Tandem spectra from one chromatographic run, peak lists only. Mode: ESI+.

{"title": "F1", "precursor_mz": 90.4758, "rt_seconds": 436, "Mz": [74.9659,77.9657,78.9666,82.9647,83.9710,86.9736], "RelativeIntensity": [1170,4458,2780,1059,883,9999]}

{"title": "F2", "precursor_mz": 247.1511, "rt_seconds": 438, "Mz": [80.9142,124.0611,125.0615,132.0635,194.1143,203.1177,206.1236,221.1350,247.1532], "RelativeIntensity": [504,9999,848,539,573,470,1445,516,1113]}

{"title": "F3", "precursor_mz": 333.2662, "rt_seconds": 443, "Mz": [84.0253,141.9637,190.1369,204.9342,216.9696,277.1349,308.8703,317.2140,324.8883,333.2680], "RelativeIntensity": [679,773,792,830,755,698,1170,698,925,9999]}

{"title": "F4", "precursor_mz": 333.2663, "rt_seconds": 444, "Mz": [96.9683,123.0146,133.0756,137.0708,137.0995,217.0988,253.1792,273.0910,285.9518,333.2675], "RelativeIntensity": [1197,948,972,948,1097,972,848,1072,997,9999]}

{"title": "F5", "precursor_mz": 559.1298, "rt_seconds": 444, "Mz": [184.0538,223.1506,225.0443,299.0580,373.0798,411.1099,556.5247,557.3010,557.3505,559.1290], "RelativeIntensity": [319,365,559,505,435,357,489,614,388,9999]}

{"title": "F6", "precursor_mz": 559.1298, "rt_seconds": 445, "Mz": [157.0711,283.0309,284.9955,299.0626,301.2024,357.0620,358.0576,372.0919,373.0930,559.1292], "RelativeIntensity": [123,134,97,121,295,129,190,108,312,9999]}

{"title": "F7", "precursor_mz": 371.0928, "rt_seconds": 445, "Mz": [197.1044,248.9757,266.9847,267.9866,281.0384,284.9950,355.0612,356.0631,357.0536,371.0940], "RelativeIntensity": [1560,1780,4965,1384,1846,4218,9999,2724,2966,2571]}

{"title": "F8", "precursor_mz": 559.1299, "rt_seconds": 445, "Mz": [181.0630,224.0461,301.2034,302.2128,357.0507,371.1086,373.0986,445.1168,557.3058,559.1293], "RelativeIntensity": [176,146,331,124,119,112,171,105,140,9999]}

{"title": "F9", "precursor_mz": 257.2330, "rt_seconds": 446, "Mz": [89.0321,95.0547,97.0754,117.0626,123.0180,145.0980,218.8756,220.1947,230.0762,257.2325], "RelativeIntensity": [830,486,557,911,486,1063,506,466,506,9999]}

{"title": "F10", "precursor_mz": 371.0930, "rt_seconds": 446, "Mz": [132.9897,149.0249,166.0661,266.9863,281.0361,284.9994,355.0645,356.0651,369.1426,371.0913], "RelativeIntensity": [2306,1916,1444,3388,2612,2612,9999,6249,1861,1528]}

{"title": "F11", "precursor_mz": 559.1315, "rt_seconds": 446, "Mz": [153.0352,181.0610,285.9989,301.1999,357.0628,373.0909,374.0938,556.2794,557.5245,559.1302], "RelativeIntensity": [293,246,288,954,314,271,420,259,327,9999]}

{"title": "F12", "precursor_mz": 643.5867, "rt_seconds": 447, "Mz": [121.9883,123.0168,136.9865,139.0479,212.9929,367.2525,391.3037,453.2852,585.4775,643.5859], "RelativeIntensity": [2007,2602,3235,1561,1561,2157,3086,1523,1523,9999]}

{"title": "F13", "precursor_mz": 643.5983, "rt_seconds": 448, "Mz": [120.9869,121.9882,153.0516,345.9857,391.2915,404.9684,407.2995,493.2674,569.2352,629.4608], "RelativeIntensity": [9999,4244,4244,4159,4510,4159,5042,6191,4599,4776]}

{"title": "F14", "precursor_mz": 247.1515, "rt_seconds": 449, "Mz": [85.0678,118.9400,124.0610,125.0676,148.0621,162.0856,165.0882,189.0996,199.9738,206.1234], "RelativeIntensity": [701,492,9999,806,1948,534,597,450,482,680]}

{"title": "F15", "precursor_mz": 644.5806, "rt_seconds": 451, "Mz": [121.0366,135.0535,136.9835,221.0977,232.1151,373.2330,391.2906,615.2012,641.4805,642.4952], "RelativeIntensity": [3256,3332,9999,3797,4340,5193,5969,3720,3720,3877]}

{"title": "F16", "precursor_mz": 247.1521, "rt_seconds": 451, "Mz": [115.0482,124.0602,125.0633,148.0631,159.8439,165.0782,165.0949,194.1111,212.1288,247.1543], "RelativeIntensity": [524,9999,759,1808,513,460,716,577,823,1615]}

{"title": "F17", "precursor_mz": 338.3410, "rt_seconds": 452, "Mz": [78.0130,80.9153,99.0508,111.0905,149.1084,219.1898,281.8837,282.2536,293.1157,321.3060], "RelativeIntensity": [3242,3517,2638,4892,3407,2803,2857,3078,2528,9999]}

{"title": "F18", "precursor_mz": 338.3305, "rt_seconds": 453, "Mz": [81.0363,83.0531,100.0472,111.0907,123.0135,303.2878,305.6775,321.3063,336.2131,338.3307], "RelativeIntensity": [1013,939,773,709,608,746,507,985,534,9999]}

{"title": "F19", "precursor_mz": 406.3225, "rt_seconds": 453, "Mz": [123.0147,133.0760,163.9647,195.1055,255.0123,287.0431,376.3086,377.2220,391.2348,406.3229], "RelativeIntensity": [897,897,1000,1179,1230,1179,923,948,1153,9999]}

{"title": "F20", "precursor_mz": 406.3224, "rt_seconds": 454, "Mz": [83.0527,132.9620,155.9595,202.0764,211.0846,212.9778,277.1224,278.8857,387.0414,406.3250], "RelativeIntensity": [879,577,563,756,687,563,975,590,632,9999]}

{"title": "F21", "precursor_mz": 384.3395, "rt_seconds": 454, "Mz": [83.0539,109.0734,114.0636,123.0582,186.0098,255.1061,322.3108,338.3303,339.3293,382.3299], "RelativeIntensity": [1395,2025,543,630,580,1012,1357,9999,580,704]}

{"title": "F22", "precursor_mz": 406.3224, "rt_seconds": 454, "Mz": [89.0263,155.0808,175.1335,344.0119,349.1190,350.7751,351.1747,360.3201,388.2645,406.3212], "RelativeIntensity": [536,582,559,536,570,500,547,2409,629,9999]}

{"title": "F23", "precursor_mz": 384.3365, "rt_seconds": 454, "Mz": [97.0709,113.9683,164.0565,211.0923,212.1798,296.2838,321.3084,338.3330,339.3359,343.1274], "RelativeIntensity": [898,975,836,929,1146,882,1826,9999,3110,851]}

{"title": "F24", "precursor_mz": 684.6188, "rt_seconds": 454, "Mz": [137.9809,152.9809,259.0875,389.2872,397.1711,407.2942,415.2990,668.5839,681.6031,684.6179], "RelativeIntensity": [4050,4050,3796,5634,3986,8100,4746,3796,3100,9999]}

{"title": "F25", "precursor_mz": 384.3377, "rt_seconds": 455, "Mz": [83.0527,97.0735,111.0900,121.0737,125.0716,137.0299,185.0587,265.1993,338.3323,339.3384], "RelativeIntensity": [593,585,685,827,485,526,476,435,9999,1078]}

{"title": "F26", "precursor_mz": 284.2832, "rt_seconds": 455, "Mz": [123.0926,140.9641,151.1257,153.0670,160.9948,197.0963,265.2416,268.1611,273.7384,284.2830], "RelativeIntensity": [819,798,903,778,924,945,966,778,798,9999]}

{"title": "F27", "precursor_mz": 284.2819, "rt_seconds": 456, "Mz": [83.0529,107.0163,113.0315,129.0684,149.1090,172.1496,174.0874,191.0457,209.0966,284.2839], "RelativeIntensity": [760,544,476,499,442,533,408,420,408,9999]}

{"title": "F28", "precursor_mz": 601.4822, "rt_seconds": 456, "Mz": [164.9615,178.9802,180.9616,194.9802,212.9868,219.0219,228.9807,264.0764,473.2596,601.4814], "RelativeIntensity": [1313,2413,2600,5146,1689,1501,1474,1770,1822,9999]}

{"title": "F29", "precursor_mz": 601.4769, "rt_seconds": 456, "Mz": [164.9598,165.9630,178.9795,180.9306,194.9773,215.9710,239.1287,442.9993,599.2737,601.4822], "RelativeIntensity": [1794,2192,5746,1661,1827,2059,1694,1760,1827,9999]}

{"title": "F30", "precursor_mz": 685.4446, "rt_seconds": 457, "Mz": [154.9994,288.9907,389.2827,407.2993,408.3025,416.2931,643.5872,668.5857,682.4041,682.5784], "RelativeIntensity": [6001,4306,5155,9999,8612,3538,5385,5000,4306,3614]}

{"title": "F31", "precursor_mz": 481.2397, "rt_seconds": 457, "Mz": [83.0538,123.0159,138.8796,161.1088,179.0182,179.0882,232.1116,365.1090,479.2671,481.2329], "RelativeIntensity": [4814,3982,4074,4259,4259,4352,5000,4074,4722,9999]}

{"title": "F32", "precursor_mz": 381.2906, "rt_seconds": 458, "Mz": [111.0074,207.9548,219.1965,237.0944,239.0943,263.2292,293.1610,305.1209,338.3233,381.2874], "RelativeIntensity": [1424,1311,1738,1510,1254,1396,2734,1254,1567,9999]}

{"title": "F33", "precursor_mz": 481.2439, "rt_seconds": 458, "Mz": [153.0325,204.9794,347.1769,353.1853,367.1314,374.9670,442.3390,442.9226,461.2850,481.2439], "RelativeIntensity": [1851,2138,1810,1810,2016,1975,2427,2016,2550,9999]}

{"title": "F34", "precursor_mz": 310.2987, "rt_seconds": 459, "Mz": [83.0538,114.0671,125.0703,125.1076,128.0797,142.1373,170.1328,193.0583,268.2888,310.2975], "RelativeIntensity": [2693,1041,1561,1018,1018,1244,1289,1018,1289,9999]}

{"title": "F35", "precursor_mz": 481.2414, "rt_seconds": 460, "Mz": [153.0399,217.0314,250.0838,349.0197,421.2058,422.2115,438.2279,441.1479,446.0851,479.2333], "RelativeIntensity": [9999,9637,8001,8182,7820,8001,7273,6911,8363,8729]}

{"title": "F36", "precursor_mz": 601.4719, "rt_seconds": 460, "Mz": [164.9633,178.9808,179.0866,180.9665,194.9800,196.9964,227.0719,235.9011,342.9997,495.0017], "RelativeIntensity": [6832,9999,2579,2986,2533,3439,2127,2263,2352,2352]}

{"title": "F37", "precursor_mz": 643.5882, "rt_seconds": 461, "Mz": [120.9886,125.0351,152.0631,223.0775,345.1926,373.2866,391.2989,603.4752,640.5653,643.5859], "RelativeIntensity": [6723,1166,1278,1472,1194,1278,3278,1333,1194,9999]}

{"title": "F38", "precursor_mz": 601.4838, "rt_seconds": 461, "Mz": [164.9628,177.1053,178.9808,179.9853,194.9763,198.9841,210.9720,281.0849,389.3017,601.4858], "RelativeIntensity": [2118,1020,5825,1098,3059,1471,1529,1627,961,9999]}

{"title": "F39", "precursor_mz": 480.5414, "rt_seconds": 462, "Mz": [154.1035,183.0028,195.0768,237.0979,256.2814,308.1375,310.7974,334.2884,347.2428,480.5426], "RelativeIntensity": [710,594,1305,685,633,607,659,672,607,9999]}

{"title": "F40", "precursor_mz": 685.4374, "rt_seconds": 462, "Mz": [136.9845,137.9861,171.0018,389.2883,407.2960,408.3072,409.2916,410.2924,667.6053,685.4368], "RelativeIntensity": [2553,1085,1185,1235,3571,1119,1903,1418,1586,9999]}

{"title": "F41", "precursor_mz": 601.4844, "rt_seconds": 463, "Mz": [139.0541,164.9624,178.9807,180.9728,194.9756,196.9942,212.9896,213.9871,599.3036,601.4840], "RelativeIntensity": [2041,3896,9999,2289,4577,2247,1422,1608,1463,9403]}

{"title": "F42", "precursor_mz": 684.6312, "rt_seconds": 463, "Mz": [136.9839,140.0561,152.9784,167.0451,193.1728,351.1643,407.2958,648.5736,664.7353,667.6011], "RelativeIntensity": [9999,3039,5911,3039,2927,2871,4308,3479,2981,5963]}

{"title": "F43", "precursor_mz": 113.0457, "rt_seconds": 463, "Mz": [83.0301,84.9639,88.9709,97.9807,100.9164,100.9834,113.0451], "RelativeIntensity": [2312,467,1273,1455,597,571,9999]}

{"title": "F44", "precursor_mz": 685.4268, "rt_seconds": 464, "Mz": [118.9719,120.9863,136.9846,137.9862,407.2917,408.2941,409.3117,415.3041,649.5786,667.5964], "RelativeIntensity": [2500,2541,9999,3134,6652,3261,2373,2330,2966,3727]}

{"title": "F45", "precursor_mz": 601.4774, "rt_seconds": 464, "Mz": [102.0385,164.9641,178.9810,180.9584,194.9780,195.9764,196.9922,210.9754,267.0703,601.4854], "RelativeIntensity": [636,1272,3352,1810,1559,788,887,869,583,9999]}

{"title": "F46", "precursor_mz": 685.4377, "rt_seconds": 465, "Mz": [120.9858,136.9842,138.9857,389.2754,407.2954,408.2967,667.5829,668.5931,669.5896,685.4377], "RelativeIntensity": [853,868,1235,2544,4013,1721,1632,1014,912,9999]}

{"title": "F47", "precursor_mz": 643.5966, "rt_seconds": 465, "Mz": [109.0719,120.9866,121.9884,136.9806,311.9429,391.2960,609.3263,641.3108,641.5612,643.5914], "RelativeIntensity": [2185,6821,2815,2152,2053,4072,2749,3376,2086,9999]}

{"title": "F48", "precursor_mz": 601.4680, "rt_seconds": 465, "Mz": [163.0894,164.9616,165.9699,178.9798,179.9816,194.9721,195.9808,196.9934,228.9842,599.3461], "RelativeIntensity": [6352,9999,7285,9626,8502,7471,7098,5979,6352,5979]}

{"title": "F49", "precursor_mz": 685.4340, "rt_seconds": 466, "Mz": [120.9835,136.9848,152.9799,221.0925,391.2930,407.2993,667.5906,682.5979,683.3542,685.4337], "RelativeIntensity": [1173,4502,1261,1407,1774,2639,1671,1173,1070,9999]}

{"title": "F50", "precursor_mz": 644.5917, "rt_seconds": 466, "Mz": [120.9879,136.9843,137.9899,367.1595,369.1700,370.8545,375.1686,391.2966,559.3297,644.5984], "RelativeIntensity": [9999,5356,1567,1681,1538,1367,1623,1909,1653,1623]}

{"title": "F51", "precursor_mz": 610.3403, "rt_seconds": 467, "Mz": [96.0598,99.0147,135.0934,136.0938,192.0529,281.0971,282.0805,435.2725,608.3293,610.3394], "RelativeIntensity": [1130,1186,1271,1441,1243,1639,1186,1159,2345,9999]}

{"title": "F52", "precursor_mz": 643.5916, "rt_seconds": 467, "Mz": [104.9563,118.9715,120.9882,136.9834,373.2875,391.3021,599.8957,601.4974,641.4706,643.5900], "RelativeIntensity": [1066,1620,3859,3730,1578,1130,1109,1855,1322,9999]}

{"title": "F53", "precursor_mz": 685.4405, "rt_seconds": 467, "Mz": [120.9886,136.9863,138.9805,152.9780,407.3019,408.2927,643.5863,667.5713,682.5995,685.4350], "RelativeIntensity": [830,684,830,830,3593,976,675,830,776,9999]}

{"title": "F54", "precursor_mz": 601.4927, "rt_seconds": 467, "Mz": [178.9795,180.9594,194.9758,198.9699,210.9757,212.9880,267.0817,269.0723,599.2608,601.4847], "RelativeIntensity": [2167,2355,1826,1246,1075,1007,1160,990,956,9999]}

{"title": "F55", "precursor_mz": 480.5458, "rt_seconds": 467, "Mz": [98.0390,197.0643,217.0240,291.1613,293.7898,477.4686,478.2304,478.4410,478.7544,480.5446], "RelativeIntensity": [485,690,485,431,572,475,431,464,485,9999]}

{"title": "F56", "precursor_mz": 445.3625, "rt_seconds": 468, "Mz": [109.0742,149.0384,191.0155,231.0708,233.1400,284.0426,371.9522,381.2806,443.2205,445.3628], "RelativeIntensity": [2524,1356,1577,1545,1672,1356,1356,1356,4604,9999]}

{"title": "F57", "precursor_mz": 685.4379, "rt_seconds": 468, "Mz": [118.9714,136.9846,152.9782,373.2827,389.2746,407.2925,408.3022,667.5862,668.5831,685.4417], "RelativeIntensity": [1090,1744,1152,1620,1137,2678,1822,2461,1028,9999]}

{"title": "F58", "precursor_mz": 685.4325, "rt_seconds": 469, "Mz": [136.9848,152.9794,178.9807,391.2882,407.2951,408.3000,409.2964,415.2968,667.5845,685.4346], "RelativeIntensity": [2737,1554,1047,1064,2668,1199,1959,1351,1808,9999]}

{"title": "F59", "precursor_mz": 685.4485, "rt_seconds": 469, "Mz": [120.9849,123.0154,136.9836,207.0700,391.2999,407.2927,408.2848,682.4896,682.5304,682.5964], "RelativeIntensity": [8151,5975,9343,5975,7935,9999,9019,6303,6303,6519]}

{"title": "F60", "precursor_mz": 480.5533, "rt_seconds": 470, "Mz": [107.0590,123.0920,168.9872,182.9154,237.0942,305.1928,311.1371,423.1873,478.2245,480.5469], "RelativeIntensity": [485,453,485,559,654,464,538,570,665,9999]}

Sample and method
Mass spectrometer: maXis
This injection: run type: blank
Project: 20200205 FecalKit LCMS Evaluation
Tags: fecal, swabs
